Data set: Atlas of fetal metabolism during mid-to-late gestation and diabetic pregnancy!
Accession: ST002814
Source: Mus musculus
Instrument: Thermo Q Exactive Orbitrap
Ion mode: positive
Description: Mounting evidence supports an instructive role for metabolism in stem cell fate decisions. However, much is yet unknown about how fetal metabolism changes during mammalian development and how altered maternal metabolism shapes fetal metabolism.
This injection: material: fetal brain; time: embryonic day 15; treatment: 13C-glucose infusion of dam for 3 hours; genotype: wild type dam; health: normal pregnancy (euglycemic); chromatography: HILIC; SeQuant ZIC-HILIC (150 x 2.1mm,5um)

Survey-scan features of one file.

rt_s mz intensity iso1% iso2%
1611 253.1466 3.9e3 - -
1611 231.1580 3.8e3 - -
1611 226.1581 3.8e3 - -
1615 331.1846 4.4e3 - -
1615 194.1284 3.9e3 - -
1618 187.2242 5.0e3 - -
1618 215.1380 4.2e3 - -
1622 212.1248 2.4e4 - -
1622 212.0740 6.1e3 - -
1625 287.2203 4.4e3 - -
1632 212.1198 5.7e3 - -
1632 280.1529 4.2e3 - -
1632 167.0811 4.1e3 - -
1632 433.0400 4.0e3 - -
1632 570.4549 3.9e3 - -
1632 211.0958 3.4e3 - -
1635 343.2039 4.0e3 - -
1635 79.0294 3.8e3 - -
1635 380.3351 3.8e3 - -
1639 315.1479 4.5e3 - -
1639 306.2986 4.0e3 - -
1639 231.0497 3.8e3 - -
1639 205.1427 3.4e3 - -
1646 223.1681 4.8e3 - -
1646 164.1277 3.9e3 - -
1646 143.0697 3.9e3 - -
1656 179.1060 4.0e3 - -
1660 212.0147 2.4e4 - -
1660 212.0547 6.6e3 - -
1660 118.0904 4.7e3 - -
1660 331.1718 4.3e3 - -
1660 324.1425 3.4e3 - -
1674 212.1793 2.6e4 - -
